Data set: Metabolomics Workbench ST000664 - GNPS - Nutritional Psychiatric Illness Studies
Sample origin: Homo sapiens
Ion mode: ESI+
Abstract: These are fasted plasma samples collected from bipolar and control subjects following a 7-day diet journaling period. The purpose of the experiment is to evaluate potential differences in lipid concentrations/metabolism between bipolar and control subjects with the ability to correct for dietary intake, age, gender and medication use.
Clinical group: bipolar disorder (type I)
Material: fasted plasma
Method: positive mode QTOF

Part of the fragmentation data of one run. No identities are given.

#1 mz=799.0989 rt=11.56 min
217.018:545 393.037:36 411.045:999 587.069:41 605.072:363 799.094:158

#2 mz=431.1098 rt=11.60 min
116.969:149 134.978:35 195.035:671 237.082:999 431.109:92

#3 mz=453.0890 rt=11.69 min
217.017:298 259.065:999 277.085:13 392.981:17 453.089:275

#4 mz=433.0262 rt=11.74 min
104.993:28 116.967:64 195.036:254 196.038:55 197.040:82 217.017:148 232.980:36 237.080:130 238.089:87 239.000:999 239.091:202 262.984:47 263.059:52 268.994:88 314.987:74 345.054:28 345.074:25 347.962:32 372.962:31 414.879:26 416.252:31 433.028:366

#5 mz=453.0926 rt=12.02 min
217.017:316 259.064:999 453.091:318

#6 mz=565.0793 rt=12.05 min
116.968:25 195.035:264 268.949:35 295.004:13 310.995:49 329.006:137 353.042:32 371.053:999 565.077:106

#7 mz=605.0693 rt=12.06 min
217.018:999 411.045:868 587.076:15 605.069:107

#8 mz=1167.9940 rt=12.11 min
165.091:12 369.349:12 429.370:999 430.377:26 445.365:379 488.432:11 503.416:51 721.618:13 1109.930:17 1167.986:885

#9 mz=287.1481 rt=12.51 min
59.064:324 104.992:122 113.060:490 116.968:364 143.082:47 146.913:174 150.128:49 184.168:135 193.002:55 195.000:131 204.955:57 227.022:209 227.038:60 227.085:60 252.200:142 252.971:63 269.156:49 270.181:49 270.217:195 270.244:57 270.279:228 287.149:999

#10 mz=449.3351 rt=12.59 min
59.063:999 116.968:23 195.037:169 196.038:41 197.044:67 239.005:38 253.088:26 254.093:44 254.973:31 255.098:42 255.117:35 255.183:39 272.979:34 318.981:25 329.041:24 345.040:24 361.026:55 368.337:45 387.089:39 388.999:65 389.040:38 449.334:999

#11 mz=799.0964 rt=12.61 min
217.018:564 393.033:32 411.045:999 587.058:47 605.073:300 781.081:13 799.100:173

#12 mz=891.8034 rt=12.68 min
59.064:64 591.534:11 592.518:15 592.547:19 603.532:12 604.517:13 623.497:13 721.494:18 743.447:27 747.482:21 806.561:63 806.839:12 808.586:13 809.569:21 809.594:35 809.643:18 828.432:16 831.533:14 831.955:21 833.587:24 888.949:14 891.798:999

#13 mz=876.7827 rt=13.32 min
551.505:7 575.498:23 576.503:20 577.517:483 578.517:8 578.531:9 579.521:31 602.524:21 603.530:312 604.541:6 605.549:15 859.765:14 873.988:7 876.789:999

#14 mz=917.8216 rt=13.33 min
59.063:64 649.525:21 752.851:9 832.539:7 832.570:52 832.610:12 835.588:9 840.456:7 840.497:8 852.569:7 882.555:10 899.873:15 914.570:10 914.867:7 917.815:999

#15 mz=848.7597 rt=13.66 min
239.239:16 263.235:13 265.252:24 313.271:18 547.466:34 548.481:20 549.484:638 550.485:32 551.502:413 552.511:13 563.508:17 573.664:11 574.483:23 575.500:975 576.503:16 577.516:426 602.510:17 603.531:194 605.542:17 813.708:13 831.727:17 848.761:999

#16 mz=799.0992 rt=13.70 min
217.018:565 393.034:28 411.043:999 587.058:43 605.071:284 799.095:153

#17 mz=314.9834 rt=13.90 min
59.064:382 62.983:127 91.055:123 116.968:330 149.059:333 150.028:157 170.912:126 194.965:269 227.024:338 232.935:245 232.996:857 244.884:201 254.976:999 255.005:820 255.037:102 255.048:487 256.965:849 273.009:159 284.955:244 296.956:221 297.143:111 298.271:222

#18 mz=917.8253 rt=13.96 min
59.063:89 604.527:7 773.499:10 832.584:54 840.480:13 917.820:999

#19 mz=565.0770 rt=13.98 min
116.969:21 195.035:220 268.949:25 310.997:37 329.007:113 353.044:28 371.051:999 565.081:78

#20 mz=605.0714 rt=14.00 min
217.017:999 411.045:831 479.030:16 605.071:119

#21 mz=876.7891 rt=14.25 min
184.069:6 239.233:6 265.252:12 549.478:7 575.496:41 576.506:30 577.515:551 578.518:23 579.525:40 579.547:9 602.515:20 603.530:338 605.534:19 818.688:8 841.738:8 859.747:11 859.776:13 876.793:999

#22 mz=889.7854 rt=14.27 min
59.063:85 195.039:14 576.489:21 577.510:14 578.513:50 590.496:23 590.525:41 592.542:29 601.516:21 602.515:58 604.531:14 621.482:26 745.467:36 768.530:10 804.535:97 804.870:11 807.567:21 829.492:11 829.789:19 845.589:11 872.767:25 889.787:999

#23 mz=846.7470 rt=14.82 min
184.071:28 547.465:117 547.499:16 549.482:205 551.496:18 561.489:15 573.481:179 573.521:7 575.494:206 589.517:14 601.514:82 638.805:7 661.627:8 706.770:8 708.769:10 724.900:11 764.576:8 787.595:19 788.604:142 811.514:17 829.725:37 846.748:999

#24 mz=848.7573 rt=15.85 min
59.064:12 185.070:8 263.235:9 313.269:13 547.468:17 549.482:173 549.507:32 551.480:67 551.509:64 568.863:10 575.468:20 575.502:315 577.521:179 603.514:7 603.538:53 691.382:11 723.347:38 789.501:8 790.612:37 818.868:8 831.704:16 848.763:999

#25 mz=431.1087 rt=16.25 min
116.968:169 134.979:37 152.988:12 195.035:723 237.082:999 431.111:91

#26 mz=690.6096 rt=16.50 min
161.126:34 195.038:12 215.187:26 240.003:55 257.228:14 259.239:43 369.348:999 485.302:79 630.257:90 690.604:164

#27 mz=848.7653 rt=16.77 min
59.064:6 117.089:6 339.287:25 471.052:6 518.225:18 549.478:146 549.495:41 551.496:225 552.832:13 561.484:11 575.500:482 577.502:17 577.519:62 577.552:32 589.522:13 603.528:92 745.023:22 753.371:22 788.874:15 790.615:30 831.747:8 848.758:999

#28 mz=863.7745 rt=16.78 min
59.063:62 217.125:5 781.566:21 845.623:11 863.771:999

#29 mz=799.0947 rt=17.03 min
217.018:582 393.033:29 411.045:999 525.481:12 587.057:76 605.071:306 634.948:11 781.091:23 799.098:181

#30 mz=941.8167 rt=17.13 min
59.061:69 59.068:17 279.096:16 553.388:15 747.637:17 776.040:27 777.875:36 821.519:9 837.831:92 856.725:28 881.567:85 881.605:104 941.803:504 941.829:999
